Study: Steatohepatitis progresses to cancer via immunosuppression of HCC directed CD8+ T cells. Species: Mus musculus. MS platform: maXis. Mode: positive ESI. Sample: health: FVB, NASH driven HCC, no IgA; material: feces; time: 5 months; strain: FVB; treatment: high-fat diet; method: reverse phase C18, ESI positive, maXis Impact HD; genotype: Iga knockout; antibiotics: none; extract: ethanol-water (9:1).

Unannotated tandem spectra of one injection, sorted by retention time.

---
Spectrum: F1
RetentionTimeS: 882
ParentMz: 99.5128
x: [78.999,88.006,89.004,97.010,98.007]
ab: [82,392,171,1000,266]

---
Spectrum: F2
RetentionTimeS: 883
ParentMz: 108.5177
x: [78.000,82.992,86.006,87.006,87.882,88.023,88.947,89.011,95.032,96.011,97.011,98.015,104.018,106.015]
ab: [374,102,99,929,120,65,65,113,105,1000,97,877,81,136]

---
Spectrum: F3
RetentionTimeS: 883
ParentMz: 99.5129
x: [78.002,87.005,87.074,88.005,89.007,90.950,96.011,97.011,97.109,98.007]
ab: [35,48,43,277,60,43,122,1000,30,343]

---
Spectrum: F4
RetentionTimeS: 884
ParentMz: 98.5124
x: [77.002,78.000,79.000,86.005,87.005,87.028,88.003,90.945,95.010,96.010,97.011]
ab: [67,63,44,126,982,37,148,98,34,1000,449]

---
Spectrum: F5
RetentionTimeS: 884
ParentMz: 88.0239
x: [78.000,82.998,86.007,88.026]
ab: [824,122,1000,131]

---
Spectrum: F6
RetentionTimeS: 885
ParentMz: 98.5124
x: [82.998,86.007,87.005,88.007,90.007,90.949,95.013,96.010,97.010]
ab: [46,110,1000,69,38,87,66,860,203]

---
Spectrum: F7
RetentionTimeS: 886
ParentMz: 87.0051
x: [75.011,77.005,84.020,85.019,87.005]
ab: [319,659,415,277,1000]

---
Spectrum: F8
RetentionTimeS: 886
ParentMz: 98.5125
x: [78.000,86.008,87.005,90.947,95.009,96.010,97.011]
ab: [150,92,1000,48,31,684,67]

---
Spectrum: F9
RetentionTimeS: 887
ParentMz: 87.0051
x: [81.999,87.006]
ab: [306,1000]

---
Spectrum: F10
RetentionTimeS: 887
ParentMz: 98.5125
x: [78.000,86.008,87.005,88.006,90.008,90.949,95.014,96.010,97.010]
ab: [90,44,1000,38,32,80,31,870,46]

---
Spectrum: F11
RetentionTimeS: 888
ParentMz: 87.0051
x: [82.980,84.019,85.009,87.004]
ab: [490,941,510,1000]

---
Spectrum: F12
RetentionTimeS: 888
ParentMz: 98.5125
x: [78.000,86.005,87.005,88.006,90.948,95.012,96.010,97.009]
ab: [102,37,894,37,123,56,1000,33]

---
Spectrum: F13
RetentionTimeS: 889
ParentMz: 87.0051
x: [75.010,77.003,84.016,87.005]
ab: [565,1000,587,804]

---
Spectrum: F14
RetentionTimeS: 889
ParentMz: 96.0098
x: [75.011,86.009,86.976,87.006,88.953,90.927,96.010]
ab: [427,1000,229,302,208,229,896]

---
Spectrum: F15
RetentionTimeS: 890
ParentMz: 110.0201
x: [78.000,86.008,87.005,88.006,95.011,96.010,97.010,98.014,99.013,99.948,105.015,108.019]
ab: [110,63,1000,31,39,677,31,85,344,45,68,42]

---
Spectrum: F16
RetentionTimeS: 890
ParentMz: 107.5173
x: [75.012,77.003,82.000,84.016,86.008,87.004,89.010,93.021,95.013,96.010,98.000,98.011,98.950,100.963]
ab: [141,109,46,70,1000,291,78,200,617,241,54,50,61,69]

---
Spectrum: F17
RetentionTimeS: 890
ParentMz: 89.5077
x: [78.001,86.008,87.005]
ab: [73,73,1000]

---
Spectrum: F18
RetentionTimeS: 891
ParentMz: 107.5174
x: [76.909,82.002,84.013,86.007,86.069,87.005,93.021,94.017,95.012,96.010,98.014,104.016,105.013,105.031]
ab: [60,133,87,1000,65,504,325,68,802,352,119,68,125,103]

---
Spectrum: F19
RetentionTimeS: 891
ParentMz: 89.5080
x: [78.000,86.008,87.005]
ab: [104,90,1000]

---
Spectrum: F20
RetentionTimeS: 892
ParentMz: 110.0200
x: [78.000,86.008,87.005,95.013,96.010,98.015,99.013,99.948,105.014,108.019]
ab: [117,59,1000,57,643,110,369,53,47,47]

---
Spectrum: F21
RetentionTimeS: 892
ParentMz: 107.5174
x: [77.002,82.979,84.017,85.010,86.007,87.006,93.022,94.024,95.012,96.003,98.013,98.951,99.006,102.021]
ab: [143,64,224,43,1000,167,275,56,662,69,124,48,47,69]

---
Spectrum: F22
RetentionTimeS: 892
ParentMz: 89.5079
x: [78.001,86.007,87.005,88.007]
ab: [92,82,1000,32]

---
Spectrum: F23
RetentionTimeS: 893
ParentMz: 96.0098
x: [80.001,86.007,86.983,87.004,90.940,93.023,94.008,96.009]
ab: [244,1000,145,542,244,405,282,290]

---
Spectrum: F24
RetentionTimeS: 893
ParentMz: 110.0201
x: [78.001,86.008,87.005,88.004,95.013,96.010,97.010,98.015,99.013,99.948,105.015,108.018]
ab: [121,40,1000,30,34,713,46,86,353,30,50,36]

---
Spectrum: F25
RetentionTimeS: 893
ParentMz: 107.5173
x: [77.003,86.007,86.122,87.005,88.958,93.019,95.014,96.008,97.992,98.017,98.947,102.025,104.987,105.028]
ab: [52,1000,75,186,52,271,426,68,62,122,43,72,70,101]

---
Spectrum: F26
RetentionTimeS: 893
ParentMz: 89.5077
x: [78.000,86.008,87.005]
ab: [73,68,1000]

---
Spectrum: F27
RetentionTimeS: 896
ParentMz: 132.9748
x: [86.097,87.099,87.907,90.949,94.995,108.026,108.957,109.030,112.032,113.963,115.963,118.944,125.961,128.002]
ab: [1000,36,44,59,57,72,107,51,78,579,59,36,48,97]

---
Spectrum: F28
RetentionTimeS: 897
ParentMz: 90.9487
x: [78.000,87.005,90.949]
ab: [33,1000,136]

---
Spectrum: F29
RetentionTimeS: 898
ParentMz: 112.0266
x: [78.000,87.005,88.005,90.949,96.010,97.010,99.014,99.949,100.945,106.016]
ab: [42,1000,112,143,530,195,160,110,38,69]

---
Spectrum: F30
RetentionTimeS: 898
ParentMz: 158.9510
x: [90.947,97.970,113.964,114.972,115.979,118.939,125.002,128.950,131.973,135.947,136.954,146.959,153.955,155.980]
ab: [369,566,1000,365,160,205,191,491,201,184,345,212,222,174]

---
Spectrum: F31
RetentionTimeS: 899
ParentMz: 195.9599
x: [88.956,107.048,111.987,116.947,135.040,142.975,149.010,150.988,155.971,166.983,171.989,173.982,179.002,194.117]
ab: [251,511,324,228,210,219,507,311,689,269,333,1000,237,347]

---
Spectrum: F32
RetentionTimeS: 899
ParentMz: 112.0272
x: [78.000,79.001,81.940,87.005,88.005,90.948,96.010,97.011,99.013,99.948,105.016,106.015,108.959,109.945]
ab: [80,43,32,1000,137,162,427,282,72,211,40,65,35,40]

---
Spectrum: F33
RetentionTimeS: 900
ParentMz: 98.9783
x: [78.001,79.004,79.998,81.939,85.948,86.008,87.005,88.006,88.952,89.001,90.947,95.014,96.009,97.010]
ab: [198,31,36,41,31,150,1000,101,58,74,187,119,669,232]

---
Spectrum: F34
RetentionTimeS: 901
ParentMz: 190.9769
x: [80.947,120.968,121.961,131.946,135.971,147.954,148.985,153.960,155.971,164.985,165.978,167.950,167.963,176.894]
ab: [109,221,191,105,154,112,131,127,142,1000,116,109,161,109]

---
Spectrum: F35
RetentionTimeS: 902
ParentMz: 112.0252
x: [78.000,78.999,87.004,88.006,90.947,96.010,97.010,98.008,99.013,99.947,100.943,105.014,106.015]
ab: [90,43,1000,141,276,452,235,61,70,271,109,57,131]

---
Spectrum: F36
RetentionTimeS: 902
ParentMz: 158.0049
x: [90.947,97.970,107.951,108.959,113.963,114.970,125.963,128.947,135.942,136.954,142.952,146.959,150.967,153.956]
ab: [1000,329,267,382,489,400,276,458,755,249,280,249,258,640]
